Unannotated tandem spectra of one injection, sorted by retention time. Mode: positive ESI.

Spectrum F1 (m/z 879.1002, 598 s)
strong (>30%): 879.095 876.618
medium (5-30%): 876.121 877.125 856.093 856.593 99.080 855.583 876.558 783.543 857.111 157.124 875.580 87.045
weak (<5%): 539.422 850.102 365.145 713.998 876.732 860.914 309.281 521.380

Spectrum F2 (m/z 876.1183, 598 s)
strong (>30%): 873.608 872.572 876.108 873.076 874.096 874.596 856.597 855.599
medium (5-30%): 157.123 99.082 873.143 87.041 393.374 850.066 849.623 844.088 369.777 844.556 872.957 271.151 740.536 850.103

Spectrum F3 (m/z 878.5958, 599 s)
strong (>30%): 878.601 876.116
medium (5-30%): 876.628 856.103 855.593 875.671 874.593 139.073 337.105 856.591 875.118
weak (<5%): 619.416 874.092 843.560 577.279 862.664 876.853 543.348 225.173 157.110 826.548 545.404

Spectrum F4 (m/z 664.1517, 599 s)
strong (>30%): 186.124 175.132 117.092 247.830 660.467 447.292 621.424 563.373 661.965 661.453 244.165 409.268 389.251 662.581 505.337 525.348 554.369 215.145 661.567 662.453 344.892 305.863

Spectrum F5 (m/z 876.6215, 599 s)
strong (>30%): 873.599 873.084 876.620 874.116 874.597 872.579
medium (5-30%): 157.124 856.099 855.584 117.092 875.089 283.268 856.027 873.514 206.144 299.161 849.566 234.078 296.200 784.211 808.631 867.538

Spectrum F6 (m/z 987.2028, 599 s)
strong (>30%): 987.203
medium (5-30%): 117.090 87.044 984.705 175.134 966.175 985.249 796.547 983.692 902.605 371.244 965.647 389.259 984.195 737.513 966.662 795.541 99.080 115.075 621.408 563.384 679.480

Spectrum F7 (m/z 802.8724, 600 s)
strong (>30%): 802.870 800.567 799.604
medium (5-30%): 799.579 800.885 801.220 801.048 287.190 787.558 164.924 800.495 203.128 124.088 539.357 387.234 87.044 768.184 767.524 801.145 117.090 787.222 364.134

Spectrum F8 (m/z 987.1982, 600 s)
strong (>30%): 987.202
medium (5-30%): 87.043 966.161 965.653 966.670 984.714 563.382 984.218 175.132 621.414 983.712 985.211 203.129 117.091 795.531 679.464 737.498 902.093
weak (<5%): 853.600 983.672 81.032 229.142

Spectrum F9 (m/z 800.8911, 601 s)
strong (>30%): 800.884 87.043 229.108 798.582 101.071 316.709 797.544 164.917 797.603 177.116 229.153
medium (5-30%): 417.254 381.241 612.402 410.296 760.515 778.543 744.512 497.013 797.330

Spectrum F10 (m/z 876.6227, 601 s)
strong (>30%): 873.596 873.083 876.624 874.113 872.578 874.608
medium (5-30%): 875.105 856.102 873.682 99.081 177.119 314.174 157.122 284.703 371.238 428.291 850.114 856.611 872.942 565.373 215.162 711.154

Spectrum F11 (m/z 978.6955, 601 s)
strong (>30%): 87.045 175.134 447.303 795.542 203.130 99.081 233.172 975.183
medium (5-30%): 975.712 975.672 345.223 186.124 302.207 974.677 117.091 680.460 978.692 737.529 258.166 273.188 911.625 505.337

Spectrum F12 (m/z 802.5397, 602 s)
strong (>30%): 802.537
medium (5-30%): 800.554 800.897 87.044 799.610 799.549 784.213 203.126 783.544 801.029 101.068 309.132 233.178 337.107 787.235 684.445 799.940 798.682 800.844 347.214 668.462 97.068

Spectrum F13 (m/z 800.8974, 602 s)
strong (>30%): 87.043 798.599 797.579 799.233 81.031 798.892
medium (5-30%): 797.292 798.230 233.177 737.516 483.279 350.217 513.310 668.114 200.120 432.290 798.190 352.244 341.194 175.041 717.512 375.144

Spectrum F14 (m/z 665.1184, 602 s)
strong (>30%): 665.128 87.044 325.223 247.828 117.091 233.176 186.124 438.286 175.134 505.339 305.871 621.421 215.149 267.178 389.245 344.909 81.031 496.831 563.385 200.121 371.240 244.165

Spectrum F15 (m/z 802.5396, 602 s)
strong (>30%): 802.539 800.889 800.567
medium (5-30%): 87.044 799.528 799.566 101.069 798.597 200.117 229.143 783.540 325.212 784.197 603.397 598.471 632.561 796.889 783.877 787.834 798.903 331.215 503.327

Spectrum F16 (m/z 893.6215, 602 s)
strong (>30%): 893.621
medium (5-30%): 891.651 197.117 783.877 891.142 87.043 157.125 526.429 712.970 890.280 175.152 784.172 133.976 170.032 206.129 553.376 207.102 509.827 353.083 557.101 795.537 817.077

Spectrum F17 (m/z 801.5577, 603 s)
strong (>30%): 799.573 799.609 801.566 200.123 799.254 799.533 87.045 798.899 487.296 798.626 99.082 797.625 394.253 485.266 258.160 743.004 793.056 233.173 261.169 365.134 705.487 800.033

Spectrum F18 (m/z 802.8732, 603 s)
strong (>30%): 802.880 800.557 800.882
medium (5-30%): 799.237 99.080 117.090 783.540 783.873 175.136 353.894 81.032 203.128 659.158 545.360 798.880 799.948 799.547 799.597 101.094 200.120 87.042 519.332

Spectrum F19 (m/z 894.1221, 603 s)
strong (>30%): 894.120
medium (5-30%): 891.152 891.626 337.104 99.082 892.133 892.604 115.073 817.585 535.364 81.030 87.043 177.117 614.415 400.178
weak (<5%): 131.043 101.096 469.357 613.408 890.743 749.105 87.083

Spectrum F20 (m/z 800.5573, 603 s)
strong (>30%): 800.549 797.570 157.122 87.045 798.896 485.296 117.090 516.353 203.130 261.164 787.211 796.522 563.386 700.523 713.533 798.558 145.083 215.150 750.126 795.533 796.553 797.705

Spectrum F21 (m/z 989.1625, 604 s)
strong (>30%): 989.166 986.183 987.198
medium (5-30%): 986.685 87.044 966.159 965.651
weak (<5%): 203.127 679.468 987.586 117.092 966.669 937.149 621.427 737.489 969.652 313.198 985.234 911.642 115.074 967.152 175.134

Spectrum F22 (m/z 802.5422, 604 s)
strong (>30%): 802.535 800.886
medium (5-30%): 87.045 800.547 799.523 799.624 799.565 175.130 799.896 417.238 429.279 799.294 786.884 798.589 800.633 101.098 438.285 675.147 203.120 799.354 281.249 313.202

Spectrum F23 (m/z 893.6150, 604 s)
strong (>30%): 893.619
medium (5-30%): 891.642 87.043 841.568 889.709 229.116 783.874 81.031 891.145 157.121 215.174 890.636 365.138 406.963 211.084 455.352 815.560 890.256 353.890 783.520 235.159 365.720

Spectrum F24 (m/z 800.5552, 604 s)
strong (>30%): 800.556 797.632 87.043 133.085 798.911 795.560 797.544 258.164 379.238 229.149 735.611 753.346 798.569
medium (5-30%): 364.247 200.153 306.207 786.856 374.758 797.889 516.859 408.758 186.106

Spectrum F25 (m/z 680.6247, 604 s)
strong (>30%): 365.135 337.104
medium (5-30%): 338.110 677.409 366.133 678.402
weak (<5%): 367.139 662.601 677.110 680.625 365.053 339.107 115.076 385.239 632.406 663.457 330.224 370.210

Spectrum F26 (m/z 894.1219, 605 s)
strong (>30%): 894.122
medium (5-30%): 891.651 175.135 890.286 891.133 157.123 87.045 409.304 338.119 890.618 872.069
weak (<5%): 157.092 892.558 890.691 302.205 316.199 365.135 783.555 861.617 81.031 206.134 431.283

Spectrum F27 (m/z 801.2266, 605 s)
strong (>30%): 801.228 87.044 799.640 797.541 798.904 229.146 783.533 787.888 797.667 798.040 799.540 81.032
medium (5-30%): 233.172 799.242 200.120 582.878 423.266 621.417 505.293 643.437 797.309 784.750

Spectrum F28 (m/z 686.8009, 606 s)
strong (>30%): 686.799
medium (5-30%): 684.478 87.044 667.465 684.791 365.143 660.934 81.031 390.237 177.114 447.314 216.927 683.450 101.072 186.127 115.074 215.150 667.788 643.423 99.078 683.526 439.301

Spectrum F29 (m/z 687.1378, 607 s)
strong (>30%): 685.436 687.136
medium (5-30%): 685.533 667.788 679.466 233.177 115.077 684.472 667.456 87.043 229.147 467.978 344.888
weak (<5%): 302.208 667.123 233.128 668.791 685.154 361.223 532.354 311.180 570.729

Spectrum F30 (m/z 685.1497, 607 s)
strong (>30%): 683.461 685.140 186.128 679.455 681.397 342.241 650.415 466.319 683.554 367.134 680.143 117.088 227.815 157.126 197.114 525.348 674.294 291.238 661.422 681.562 683.108 182.903

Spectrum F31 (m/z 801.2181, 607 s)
strong (>30%): 799.624 801.227 87.045 799.562
medium (5-30%): 799.241 117.089 788.575 371.252 797.607 200.124 797.663 787.194 258.162 359.217 206.157 485.282 652.446 798.562 233.175

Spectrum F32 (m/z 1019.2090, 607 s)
strong (>30%): 1019.206 1017.701
medium (5-30%): 1016.712 1015.743 988.658 1016.216 931.653 1017.211 990.178 365.131 865.581 1015.183 661.435 737.503 883.616 995.685 853.569 989.165 88.047 930.600 1015.237 355.071

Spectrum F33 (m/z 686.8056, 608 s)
strong (>30%): 686.800
medium (5-30%): 684.476 667.461 683.523 117.088 684.813 438.289 667.782 587.320 447.290 337.112 403.247 300.243 679.834 99.080 621.407 185.038 627.589 685.165 267.126 385.274 567.203

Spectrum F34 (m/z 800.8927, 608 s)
strong (>30%): 800.884 799.230 87.045 798.904 797.532
medium (5-30%): 795.550 591.364 797.838 797.580 487.302 735.506 203.128 798.630 273.187 287.186 81.030 166.140 670.996 423.762 679.456 713.935 758.268

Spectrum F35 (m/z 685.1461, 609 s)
strong (>30%): 685.147 175.134 117.091 331.234 682.491 389.243 681.645 338.110 643.436 683.513 87.047 487.329 563.386 680.237 676.406 203.124 371.242 683.573 522.377
medium (5-30%): 315.704 621.419 679.470

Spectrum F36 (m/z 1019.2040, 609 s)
strong (>30%): 1019.207 1017.687
medium (5-30%): 1016.226 1015.713 1016.732 87.043 1017.234 989.681 853.610 814.124 988.666 1015.231 707.391 184.890 329.191 1017.593 1010.573 981.403 803.087
weak (<5%): 300.223 582.857 990.197

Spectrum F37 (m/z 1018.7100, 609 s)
strong (>30%): 1018.709
medium (5-30%): 1016.230 1016.737 1015.714 87.046 1015.208 1015.331
weak (<5%): 175.130 338.106 117.088 988.640 988.686 503.323 1017.086 670.798 1014.081 1014.717 911.663 1016.584 597.376 599.409 718.400

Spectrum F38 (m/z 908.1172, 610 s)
strong (>30%): 908.123
medium (5-30%): 905.143 906.147 905.642 365.137 904.948 904.609 873.084 536.023 901.935 885.116 905.953 739.558 383.261 749.576
weak (<5%): 458.284 265.151 885.603 108.085 339.003 534.331 903.661

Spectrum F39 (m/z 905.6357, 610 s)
strong (>30%): 902.095 903.119 902.610 901.594 905.644
medium (5-30%): 885.609 215.164 903.632 901.728 885.113 902.685 99.079 884.609 87.043 886.624 902.326 879.091 901.666 902.027 166.130 337.100 640.945

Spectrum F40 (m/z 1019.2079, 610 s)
strong (>30%): 1019.208 1017.686 1016.216
medium (5-30%): 1016.726 1015.212 1015.707 1017.220 87.045 995.195 994.677 302.210
weak (<5%): 991.164 203.126 1017.520 1016.966 1017.141 563.360 447.822 995.692 345.209 996.187 631.418

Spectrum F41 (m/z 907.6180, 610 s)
strong (>30%): 907.618 905.638
medium (5-30%): 905.138 904.130 157.122 904.631 904.685 117.091 885.128 880.958 727.999 884.631 291.211 903.647 87.043 865.738 885.601
weak (<5%): 738.526 215.163 242.164 409.290 903.109

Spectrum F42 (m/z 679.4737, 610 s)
strong (>30%): 365.137 337.106
medium (5-30%): 366.141 677.415 338.109 679.465 367.144
weak (<5%): 631.400 291.218 117.090 371.249 676.451 552.338 676.790 663.449 677.156 87.047 233.178 389.250 81.031 244.168 258.172

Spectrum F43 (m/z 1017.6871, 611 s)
strong (>30%): 1017.691 1015.709
medium (5-30%): 1015.196 87.043 994.677 117.090 203.129 1013.740 932.117 1014.252 1015.137 995.680 200.122
weak (<5%): 1014.698 1016.104 910.067 911.622 915.003 1010.701 1013.242 360.222 82.075

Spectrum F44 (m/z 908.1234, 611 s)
strong (>30%): 908.120 905.647
medium (5-30%): 157.123 906.133 905.140 904.610 884.621 337.108 885.100 99.083 885.604 233.177 904.953 873.597 738.492 863.567 803.246 534.892 81.030 866.221 331.185 443.260

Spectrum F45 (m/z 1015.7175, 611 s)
strong (>30%): 1015.710 87.043 995.183
medium (5-30%): 996.190 1013.730 117.090 1013.244 995.688 177.117 371.245 175.133 341.185 778.553 649.418 337.104 101.098 922.964 256.161 803.527 911.455 133.086 197.114

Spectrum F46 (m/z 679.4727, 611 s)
strong (>30%): 365.136 677.407 337.107 366.140
medium (5-30%): 87.045 338.109 631.404 675.956 117.091 663.461 99.081 331.223
weak (<5%): 157.123 175.130 677.524 244.173 496.333 551.319 186.126 677.960 677.111 115.070

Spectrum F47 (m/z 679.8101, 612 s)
strong (>30%): 365.138 337.105 677.410
medium (5-30%): 366.140 338.108 117.090 677.125 247.831 87.043 676.799 175.134 631.406 663.466
weak (<5%): 525.853 573.357 367.142 233.175 137.105 101.097 331.731 621.420 439.202

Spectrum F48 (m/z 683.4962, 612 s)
strong (>30%): 337.107 87.045 117.090 365.139 366.140 186.130 233.177 175.133 680.482 157.103 447.301 467.311 389.256 563.375 215.146 261.169
medium (5-30%): 305.884 496.334 679.814 679.464 505.331 351.219

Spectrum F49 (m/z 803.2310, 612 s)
strong (>30%): 801.216 801.556 800.560 800.885 87.042 799.611 801.622 99.079
medium (5-30%): 800.630 186.127 801.026 295.864 799.905 263.246 611.411 801.417 117.092 737.491 215.143 197.113 441.293 101.097

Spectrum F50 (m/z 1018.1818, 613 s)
strong (>30%): 1018.185
medium (5-30%): 1015.709 1016.215 1015.202 87.043 995.194 200.120
weak (<5%): 994.680 1015.617 203.127 505.336 117.091 261.173 563.373 737.516 996.181 175.136 679.465 853.597 1013.737 1014.229 995.710

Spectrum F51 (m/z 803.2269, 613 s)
strong (>30%): 803.217
medium (5-30%): 801.565 800.885 801.222 800.547 799.617 117.091 87.046 800.626 186.125 795.546 99.080 737.497 800.323 394.254 313.197 429.280 687.457 506.321 800.789 800.831 786.850

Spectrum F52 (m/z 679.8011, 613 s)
strong (>30%): 365.135 337.102
medium (5-30%): 677.413 366.139 117.091 175.134 87.043 677.462
weak (<5%): 338.111 447.296 186.125 677.122 663.441 632.407 677.300 365.093 247.828 302.207 115.077 305.877 248.160 631.395

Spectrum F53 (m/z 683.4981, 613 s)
strong (>30%): 365.135 366.140 117.092 87.044 338.110 447.295 389.253 409.261 186.123 680.463 247.828 81.031 621.421 664.461 679.468 554.365 233.173 337.102 467.309 467.809 680.624
medium (5-30%): 429.282

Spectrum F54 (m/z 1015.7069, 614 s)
strong (>30%): 1015.709 87.043
medium (5-30%): 117.091 203.127 995.193 995.674 679.445 1013.799 313.197 737.494 371.238 1013.717 261.168 157.124 197.119 389.257 505.340 621.441 994.712 796.552 1013.216 115.078

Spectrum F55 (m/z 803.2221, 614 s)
strong (>30%): 803.220
medium (5-30%): 801.221 799.629 801.563 800.553 87.046 800.882 800.822 800.620 117.091
weak (<5%): 447.286 801.027 286.858 229.145 642.940 799.510 467.295 621.409 99.082 437.290 574.897 783.529

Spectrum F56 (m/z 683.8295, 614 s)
strong (>30%): 87.044 366.140 439.203 663.458 389.249 551.332 495.266 679.466 215.141 175.131 338.114 621.423 563.378 233.176 267.181 505.331 229.140 315.204 305.871 351.226 664.455 81.030

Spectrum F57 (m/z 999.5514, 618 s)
strong (>30%): 337.106
medium (5-30%): 338.108 685.434 686.440
weak (<5%): 339.112

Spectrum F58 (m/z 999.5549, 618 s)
strong (>30%): 337.105
medium (5-30%): 338.108 685.435 686.439
weak (<5%): 999.549

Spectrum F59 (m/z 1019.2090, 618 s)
strong (>30%): 1019.209 1017.683
medium (5-30%): 1016.229 1016.733 1015.706 1015.207 1017.235 87.044
weak (<5%): 995.176 853.600 994.696 737.511 505.337 995.685 996.185 81.030 115.075 563.382 331.214 203.131 679.450 365.135

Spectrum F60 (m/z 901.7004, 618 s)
strong (>30%): 901.694 899.626
medium (5-30%): 899.963 899.121 87.042 899.717 241.103 900.157 283.260 242.281 899.258 897.731 898.941
weak (<5%): 898.733 687.128 835.592 337.107 360.748 899.796 679.474 284.267 770.022

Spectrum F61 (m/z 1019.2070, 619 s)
strong (>30%): 1019.209 1017.682
medium (5-30%): 1016.738 1016.225 1015.715 1017.238 1015.210
weak (<5%): 679.456 995.188 621.422 994.681 1017.589 737.506 87.044 911.636 854.594 99.081 995.679 1014.763 1017.460 329.209 795.540

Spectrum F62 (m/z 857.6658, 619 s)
strong (>30%): 857.670
medium (5-30%): 853.530 101.095 87.042 803.889 855.647 853.724
weak (<5%): 853.572 802.889 803.533 803.231 854.523 713.478 81.032 296.187 166.103 855.585 235.156 583.388 200.125 247.837 359.202

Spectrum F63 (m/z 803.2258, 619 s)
strong (>30%): 803.220 801.582
medium (5-30%): 801.238 737.501 799.569 796.532 799.921 554.371 801.036
weak (<5%): 800.531 799.636 447.293 144.117 801.469 505.333 117.091 331.205 389.248 296.870 101.094 137.106 612.416

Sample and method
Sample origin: Homo sapiens
Acquired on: maXis
Study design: Stool samples from people who do or do not consume fermented foods were analysed by untargeted LC-MS/MS to find metabolites linked to fermented food consumption. Samples come from a 4-week longitudinal cohort.
Preparation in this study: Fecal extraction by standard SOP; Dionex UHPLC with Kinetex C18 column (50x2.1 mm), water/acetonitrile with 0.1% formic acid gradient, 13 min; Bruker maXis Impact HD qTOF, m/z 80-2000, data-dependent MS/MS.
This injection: material: feces
Title: Danone fermentation study
Keywords: fecal, fermentation, fermented foods
